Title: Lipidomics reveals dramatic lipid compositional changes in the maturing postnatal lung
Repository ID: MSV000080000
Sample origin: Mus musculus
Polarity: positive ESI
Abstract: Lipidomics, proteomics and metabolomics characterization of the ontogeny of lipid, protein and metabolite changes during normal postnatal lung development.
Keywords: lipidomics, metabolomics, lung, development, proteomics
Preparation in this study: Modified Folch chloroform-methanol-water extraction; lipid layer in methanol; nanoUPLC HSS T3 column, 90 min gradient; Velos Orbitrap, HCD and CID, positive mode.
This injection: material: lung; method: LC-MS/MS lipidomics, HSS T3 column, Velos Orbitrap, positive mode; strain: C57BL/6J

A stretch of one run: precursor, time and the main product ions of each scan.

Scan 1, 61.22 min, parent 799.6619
<m_z>183.9870 184.8822 630.6943 658.5547 739.6705 740.6558 781.6395</m_z>
<I>100 3 3 12 2 2 21</I>

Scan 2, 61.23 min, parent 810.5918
<m_z>183.9726 626.5028 627.5586 669.6278 750.6135 751.5258 752.3547</m_z>
<I>19 3 7 3 83 100 3</I>

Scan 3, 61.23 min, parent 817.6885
<m_z>98.9834 124.9989 127.0030 184.0717 185.0753 186.0760 187.0794</m_z>
<I>2 7 2 100 33 31 6</I>

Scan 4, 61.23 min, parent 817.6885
<m_z>183.9801 184.9788 185.9684 186.9669 634.6810 638.4874 758.5229 759.4973 774.6349 788.0614 799.7253</m_z>
<I>100 40 36 6 2 4 17 2 3 2 31</I>

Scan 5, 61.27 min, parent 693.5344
<m_z>93.0698 95.0842 121.1001 184.0714 185.0751 201.0969 202.9619 213.2318 248.9821 341.3030 353.2404 387.2862 406.7055 409.2684 498.1289 517.8527 547.3571 601.2068 669.1381 678.9962 685.7473 693.5367</m_z>
<I>3 4 3 74 8 2 3 3 2 24 6 13 3 15 2 3 3 2 3 3 2 100</I>

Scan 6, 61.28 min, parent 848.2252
<m_z>184.0220 207.0020 237.0294 237.7378 266.9447 311.0715 340.9785 355.0226 371.0531 385.0513 429.0435 445.0787 459.1018 503.1292 533.1673 707.6827 788.5807 789.6589</m_z>
<I>5 9 100 2 3 13 5 12 14 6 9 12 6 3 4 5 13 4</I>

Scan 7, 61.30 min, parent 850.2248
<m_z>184.0717 223.0615 237.0773 238.0777 239.0739 311.0953 313.0907</m_z>
<I>29 4 100 28 23 5 2</I>

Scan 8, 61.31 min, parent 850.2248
<m_z>183.9783 206.9664 237.0139 237.9715 238.9726 311.0795 312.0540 313.0771 355.0540 356.0663 357.0294 371.1304 372.0703 373.1194 385.1293 429.1118 431.0935 446.1498 447.1713 505.1525 708.5762 709.6194</m_z>
<I>15 9 100 34 33 13 5 7 10 6 7 10 5 8 6 7 6 6 5 5 7 79</I>

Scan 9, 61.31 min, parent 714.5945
<m_z>313.2328 339.2988 367.3156 387.2667 389.3266 573.6519 679.5822 697.5959 698.6821</m_z>
<I>4 2 10 7 2 3 14 100 2</I>

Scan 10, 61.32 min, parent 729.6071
<m_z>184.0161 341.3280 355.2711 356.3724 364.3439 365.3493 391.3698 392.3900 393.2859 407.3935 408.3537 409.4485 415.3217 456.2756 588.6487 624.5721 652.6837 669.5653 670.5963 671.6962 711.6385 712.6852</m_z>
<I>22 9 14 13 8 21 16 8 8 16 34 14 12 10 10 12 10 16 63 8 27 100</I>

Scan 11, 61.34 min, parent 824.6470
<m_z>184.0010 641.6307 683.6226 684.6541 765.5298</m_z>
<I>94 2 100 2 10</I>

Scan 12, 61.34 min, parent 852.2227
<m_z>184.0717 185.0740 223.0618 237.0773 238.0778 239.0737 240.0754 241.0704 311.0971 313.0963 356.0622 357.0620</m_z>
<I>76 4 3 100 42 55 10 5 6 4 2 4</I>

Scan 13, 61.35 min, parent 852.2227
<m_z>183.9755 207.0701 237.0051 237.9850 238.9940 240.0355 241.0003 311.0460 313.1256 355.0505 357.0906 372.0686 373.0209 387.0975 431.2156 432.0579 447.0631 448.1135 710.6725 711.6512 792.5698 793.6125</m_z>
<I>26 11 100 52 77 19 8 10 12 8 9 8 13 7 9 7 10 7 25 27 33 23</I>

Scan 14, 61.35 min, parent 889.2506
<m_z>124.9986 146.9805 184.0716 202.2301 203.0833 249.1570 284.1305 349.2464 366.8478 387.9474 396.0525 429.7271 464.9972 507.5209 679.6097 683.5931 684.5903 705.5729 706.5766 808.0387 829.5657 830.5662</m_z>
<I>5 91 100 4 4 4 4 4 4 3 5 4 4 4 3 13 11 49 46 4 7 6</I>

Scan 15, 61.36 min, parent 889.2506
<m_z>184.0591 705.5951 706.5936 829.5726 830.5847 831.5751</m_z>
<I>3 15 12 100 54 3</I>

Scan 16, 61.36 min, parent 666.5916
<m_z>327.2097 339.3516 340.2685 341.2608 365.2726 366.3286 367.2845 383.2033 610.4247 630.5719 631.5701 632.2196 648.5294 649.5496</m_z>
<I>3 6 11 9 6 15 9 3 5 3 76 2 10 100</I>

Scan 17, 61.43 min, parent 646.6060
<m_z>339.2991 365.2810 475.4262 537.4741 555.4971 573.4971 611.5206 629.5476 630.4139</m_z>
<I>3 4 2 3 19 19 3 100 3</I>

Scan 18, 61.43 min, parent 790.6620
<m_z>124.9989 184.0719 185.0754 186.0760</m_z>
<I>4 100 25 14</I>

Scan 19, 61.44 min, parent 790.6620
<m_z>183.9824 184.9969 186.0246 605.6016 649.6073 731.6458 772.6947 773.6179</m_z>
<I>100 35 17 38 3 3 14 5</I>

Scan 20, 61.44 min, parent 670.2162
<m_z>149.0437 167.0544 207.0309 209.0093 221.0824 223.0615 225.0408 227.0205 239.0927 281.0484 281.0874 283.0275 285.0071 295.1003 299.0590 339.2861 355.0680 359.0253 361.2632 365.3021 387.2829 415.0294</m_z>
<I>37 14 3 7 53 28 100 11 37 36 3 12 6 4 67 9 11 14 5 12 6 5</I>

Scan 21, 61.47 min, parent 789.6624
<m_z>184.0223 184.9904 185.9681 771.6656</m_z>
<I>100 23 6 13</I>

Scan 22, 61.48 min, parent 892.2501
<m_z>184.0728 262.0596 399.1619 489.3116 526.4363 550.5223 562.6841 580.0293 586.5620 604.3995 703.6921 707.6111 708.6608 709.4906 722.6361 809.8153 810.6921 815.1616 828.7634 832.8192 873.6869 874.8169</m_z>
<I>100 9 4 3 5 3 3 4 3 3 4 47 8 5 8 4 11 5 4 18 12 9</I>

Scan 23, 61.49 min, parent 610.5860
<m_z>262.2008 262.8757 264.1881 265.0161 266.2081 355.0334 362.3062 366.3283 592.6846 593.5873 610.5909</m_z>
<I>95 4 85 3 2 10 4 5 2 15 100</I>

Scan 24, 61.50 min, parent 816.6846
<m_z>124.9989 184.0718 185.0754 186.0761</m_z>
<I>3 100 28 17</I>

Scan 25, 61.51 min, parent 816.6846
<m_z>184.0068 185.0357 185.9964 187.0196 631.6221 798.7419</m_z>
<I>100 34 22 4 8 27</I>

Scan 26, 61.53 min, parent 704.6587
<m_z>184.0056 184.9222 365.3279 406.3513 407.2893 408.2939 409.3424 410.3563 487.4438 488.4176 489.5601 490.5066 516.3718 517.5424 518.4099 600.4638 628.4805 629.5748 647.6662 670.4927 687.5918 688.5212</m_z>
<I>72 8 4 5 17 23 10 14 4 8 5 10 12 4 15 19 5 12 20 8 13 100</I>

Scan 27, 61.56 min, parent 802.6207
<m_z>183.9694 184.8419 659.6382 660.6108 661.6014 743.6082 759.5524 784.6622</m_z>
<I>100 4 7 20 83 3 3 3</I>

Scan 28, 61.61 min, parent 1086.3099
<m_z>249.0019 266.9785 281.0200 285.0107 325.0771 340.9776 355.0340 356.0217 371.2037 429.0695 445.1667 503.1389 519.0917 577.1580 725.1268 1035.8451 1036.5630 1037.2556 1038.0928 1050.6189 1051.3119 1067.9464</m_z>
<I>2 9 16 2 5 14 100 3 10 53 11 54 4 10 2 10 7 89 3 7 26 3</I>

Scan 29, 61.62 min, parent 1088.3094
<m_z>281.1085 282.0459 324.9966 341.0056 343.0936 355.0769 356.1113 357.0381 371.1693 415.1609 429.0878 430.0927 430.9866 445.1672 503.0856 504.1569 505.1735 579.0386 669.4100 1038.3857 1039.1969 1053.1786</m_z>
<I>13 8 6 15 8 36 33 27 7 6 28 22 16 8 17 10 18 12 8 44 100 40</I>

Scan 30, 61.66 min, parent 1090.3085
<m_z>283.0263 284.9736 324.9945 340.9860 355.1213 356.0394 357.0878 358.1312 359.0746 373.1579 374.2391 402.0245 429.2428 430.1418 431.1336 446.4465 447.1264 505.3093 506.1664 507.0897 1041.0900 1055.1836</m_z>
<I>5 5 7 6 25 9 24 10 7 6 7 6 6 5 15 6 9 12 15 6 100 31</I>

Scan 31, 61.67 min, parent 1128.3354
<m_z>497.4136 498.3245 499.4417 500.5754 516.3363 634.3038 663.3956 700.1566 766.7473 806.8108 819.4431 827.0552 884.6456 939.2046 971.2147 995.7633 1003.1005 1030.2527 1068.9996 1069.9708 1079.7429 1111.0103</m_z>
<I>16 100 33 8 7 6 7 8 6 81 18 6 7 6 7 13 6 6 12 14 7 15</I>

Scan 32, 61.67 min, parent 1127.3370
<m_z>458.4860 476.2819 498.4056 501.3073 504.2057 522.3972 579.7716 604.5365 632.6908 659.7892 704.8729 715.6346 741.3022 773.0201 804.5504 810.5428 854.7109 1068.0891 1081.9016 1104.3457 1109.1721 1110.1602</m_z>
<I>32 18 100 21 16 28 18 15 17 16 16 17 10 13 52 11 9 15 10 24 18 37</I>

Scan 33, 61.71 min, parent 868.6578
<m_z>183.9928 184.9541 185.9322 682.9839 683.6294 727.6245 808.6584 809.6967 850.6007</m_z>
<I>100 25 7 3 61 3 2 6 3</I>

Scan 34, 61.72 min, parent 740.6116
<m_z>339.2664 387.2804 391.3028 393.3059 441.3844 467.3214 599.5319 681.5034 705.6179 723.6088 724.6659</m_z>
<I>3 5 3 8 2 3 13 5 13 100 3</I>

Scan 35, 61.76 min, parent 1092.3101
<m_z>267.1230 281.0217 282.0406 283.0775 343.0850 355.0934 357.0930 358.0029 359.0842 371.1511 372.1416 430.0941 431.0909 432.1651 433.1222 504.3524 507.1794 627.6989 1032.9133 1043.1547 1057.2408 1074.1759</m_z>
<I>7 7 6 6 6 15 32 8 18 7 7 6 8 13 11 7 7 6 7 100 29 6</I>

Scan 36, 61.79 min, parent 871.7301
<m_z>183.9586 573.3483 685.6733 686.6222 688.6492 730.5770 731.5847 732.6039 749.6057 811.7241 812.5890 813.5750 828.0781 828.8655 829.5992 853.8002 854.6621</m_z>
<I>8 4 7 69 5 13 100 3 6 5 24 14 3 11 100 9 3</I>

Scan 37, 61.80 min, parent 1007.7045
<m_z>361.0759 399.1904 513.3723 521.7835 551.6384 604.5746 619.5925 628.5084 680.6222 682.4173 683.6909 724.1271 748.4929 824.6630 845.8517 865.5837 866.6212 877.9620 913.8147 948.8485 989.7913 990.7465</m_z>
<I>8 20 7 11 19 10 20 9 10 7 17 9 8 100 7 12 10 8 8 16 39 14</I>

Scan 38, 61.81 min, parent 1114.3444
<m_z>281.1095 282.0924 341.1485 342.0184 355.1124 356.1730 371.2873 372.2495 392.1929 429.1051 430.1393 488.9485 503.1788 504.1728 505.3984 578.0560 680.6159 1038.2473 1052.3658 1056.6138 1096.9872 1098.0775</m_z>
<I>43 13 13 22 100 49 13 17 12 71 22 14 32 47 17 15 12 28 20 12 26 25</I>

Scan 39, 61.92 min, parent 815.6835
<m_z>183.9598 184.9831 186.0088 796.6902 797.6639</m_z>
<I>100 21 5 3 19</I>

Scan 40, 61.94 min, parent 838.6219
<m_z>183.9883 653.5381 654.7008 655.6118 676.7574 683.7122 697.6134 778.6351 779.6190 780.6038 808.9071 816.9155</m_z>
<I>66 30 3 5 4 3 34 29 100 2 2 3</I>

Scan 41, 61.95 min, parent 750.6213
<m_z>146.9809 184.0719 185.0754 186.0763 626.5795</m_z>
<I>3 100 26 10 25</I>

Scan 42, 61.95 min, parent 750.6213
<m_z>184.0396 185.0228 186.0416 207.0899 253.0657 253.9821 254.9500 267.0426 313.0157 315.0963 327.0157 328.0606 329.0536 361.3382 364.2668 387.2479 389.0555 390.2527 609.5905 626.6140 627.3782 732.5936</m_z>
<I>83 23 9 3 7 4 4 3 4 3 4 2 3 2 27 11 4 9 5 100 5 8</I>

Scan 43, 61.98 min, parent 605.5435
<m_z>265.2206 271.2126 289.1999 291.2050 303.2876 307.3129 345.2968 347.2787 363.2488 365.2839 375.4011 381.3758 389.3330 415.4901 495.4709 507.3624 513.4891 521.4789 531.5785 586.6943 587.5300 588.1360</m_z>
<I>4 6 28 4 3 3 6 3 38 100 3 6 3 3 8 3 58 3 10 14 96 5</I>

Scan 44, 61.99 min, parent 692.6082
<m_z>184.0119 338.2638 339.2791 340.2846 341.2868 392.3646 393.3129 394.3486 395.3049 421.2941 573.5096 657.5601 674.6583 675.5873 676.4673</m_z>
<I>10 2 3 4 3 3 4 2 6 3 5 26 5 100 2</I>

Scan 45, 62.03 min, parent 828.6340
<m_z>183.9708 645.5513 685.6204 686.6255 687.6171 769.5966</m_z>
<I>30 2 8 11 100 7</I>

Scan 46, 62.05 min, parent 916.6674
<m_z>184.0226 550.3232 552.3984 568.2855 604.2744 606.5806 716.9874 731.7000 733.4634 746.8079 758.6887 775.5876 818.6567 829.7483 843.8555 851.6946 856.1591 856.8279 857.7411 858.6423 881.5315 898.6608</m_z>
<I>39 7 4 6 9 20 5 31 32 4 4 5 4 7 6 5 7 53 100 10 9 48</I>

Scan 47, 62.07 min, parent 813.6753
<m_z>183.9787 184.9678 795.7554 796.6649</m_z>
<I>100 14 3 22</I>

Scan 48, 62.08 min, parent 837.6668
<m_z>146.9805 184.0717 185.0751 652.5931 653.5976 654.6057 777.5907 778.5979 837.6721</m_z>
<I>13 30 2 5 11 85 7 100 22</I>

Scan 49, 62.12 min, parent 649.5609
<m_z>264.1931 265.1973 272.2936 282.2372 283.2197 289.2171 290.2008 291.2626 300.2167 301.2476 341.2919 342.2833 343.3376 363.2872 364.2428 365.2427 366.4388 408.4003 409.4315 630.6917 631.5835 632.6165</m_z>
<I>11 11 3 13 7 8 10 4 20 13 8 15 9 6 13 11 4 5 4 11 100 3</I>

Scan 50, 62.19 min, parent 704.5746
<m_z>184.0105 184.9729 269.1961 287.2389 297.2493 315.2136 355.2865 365.3065 383.2906 392.3977 409.3848 431.2954 459.4161 487.4036 515.4724 519.5399 563.6324 599.5749 627.5385 669.6091 686.6232 687.5724</m_z>
<I>24 3 3 5 6 18 33 3 26 3 3 30 3 4 8 4 4 6 14 4 8 100</I>

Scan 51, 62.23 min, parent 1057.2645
<m_z>250.9587 267.0727 281.1428 282.1239 325.0756 341.0972 342.1188 343.0452 355.1017 356.0831 357.0945 371.0414 372.1959 373.1445 429.1896 430.1254 431.1592 445.1582 446.1944 447.1590 521.0942 1040.1854</m_z>
<I>18 36 33 22 22 75 19 27 61 34 31 100 38 34 47 17 45 51 29 65 24 12</I>

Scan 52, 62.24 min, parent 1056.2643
<m_z>250.9438 265.0932 267.0073 280.9790 285.0282 296.9650 298.9661 324.9831 326.9443 341.0752 355.1213 371.1304 371.8514 373.0688 415.0920 429.0338 445.0803 503.1155 519.0928 815.7938 1038.0664 1038.9679</m_z>
<I>9 3 25 41 3 3 3 11 5 46 100 91 4 3 7 56 63 20 15 4 9 3</I>

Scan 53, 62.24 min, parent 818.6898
<m_z>183.9990 184.9933 185.9989 186.9224 503.0163 633.7162 759.5109 789.9454 800.7246</m_z>
<I>100 22 16 2 3 11 4 4 10</I>

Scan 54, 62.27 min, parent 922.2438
<m_z>207.0120 237.0338 266.9862 281.0730 311.0822 340.9951 355.0445 371.0634 385.1656 429.0477 445.0595 459.2161 503.1023 519.0935 533.1232 607.0615</m_z>
<I>8 100 2 5 14 3 12 10 5 9 7 7 3 3 4 6</I>

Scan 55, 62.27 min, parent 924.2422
<m_z>207.1083 237.0284 238.0445 239.0302 281.1877 311.1392 312.1461 313.1067 341.1293 355.0604 356.1007 357.1913 371.0406 372.1082 385.1463 386.4253 429.1401 430.1201 431.1806 447.1278 459.1666 609.2009</m_z>
<I>6 100 34 35 5 13 5 5 4 10 8 4 7 7 6 4 7 4 9 6 5 7</I>

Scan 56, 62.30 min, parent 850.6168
<m_z>95.0850 119.0848 124.9988 184.0718 203.1772 349.3441 423.3798 709.6069</m_z>
<I>3 2 3 100 2 2 10 23</I>

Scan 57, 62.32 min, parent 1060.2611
<m_z>250.9857 281.1239 326.7405 341.0414 343.1636 355.1421 356.0444 357.1218 358.0373 371.0355 372.2440 373.0358 374.1493 429.2178 430.1292 431.1452 433.2024 446.2542 447.2665 448.1795 1041.8849 1042.7382</m_z>
<I>53 44 51 75 47 68 45 100 74 92 31 93 52 68 41 73 35 41 85 40 72 60</I>

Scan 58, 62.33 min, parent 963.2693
<m_z>358.2061 386.2516 402.3231 429.3369 519.2272 534.3400 543.6422 618.6259 656.1150 678.5454 681.5571 682.5440 707.6979 726.9092 752.6698 831.6337 887.7527 903.7924 904.7194 928.0623 944.7880 945.8098</m_z>
<I>21 34 26 24 22 14 20 23 20 22 100 55 17 19 21 14 19 52 73 23 85 71</I>

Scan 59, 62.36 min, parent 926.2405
<m_z>163.0591 184.0717 223.0616 225.0580 237.0773 238.0781 239.0737 240.0739 241.0701 311.0932 312.0939 313.0936</m_z>
<I>3 3 4 3 100 42 45 9 2 3 2 4</I>

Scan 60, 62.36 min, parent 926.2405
<m_z>207.0447 208.0331 209.0703 237.1235 238.0540 239.0022 240.1001 241.0242 283.0690 311.0557 312.1842 313.1844 341.2225 355.0685 357.0586 371.1867 373.0756 387.1342 429.1281 431.1060 447.2144 866.9077</m_z>
<I>9 8 8 100 53 74 18 7 7 9 9 20 8 7 15 10 10 6 6 7 7 7</I>

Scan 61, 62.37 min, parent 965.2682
<m_z>354.3708 358.3010 507.4176 577.5590 639.4083 681.6374 743.2025 777.9470 782.5460 786.3402 788.8693 905.6995 906.9438 907.7340 915.1986 916.1752 919.9366 931.7096 946.7631 947.8152</m_z>
<I>65 94 37 42 24 20 20 40 39 100 17 54 36 22 27 46 55 40 17 52</I>

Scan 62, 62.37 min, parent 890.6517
<m_z>184.0401 550.4250 580.5145 705.7338 706.6263 707.6863 749.6318 830.6521 831.6150 872.8842</m_z>
<I>100 2 4 8 2 6 3 13 24 4</I>

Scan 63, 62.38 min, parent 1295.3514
<m_z>355.1260 429.0364 430.3148 431.2306 464.2764 496.5551 504.1901 505.1321 518.3916 576.5154 632.4343 652.0836 706.6141 860.6656 917.6355 959.9073 998.8938 1261.2581 1277.8442 1279.0527</m_z>
<I>17 5 9 10 19 14 11 15 6 13 14 11 21 20 13 24 22 100 30 40</I>
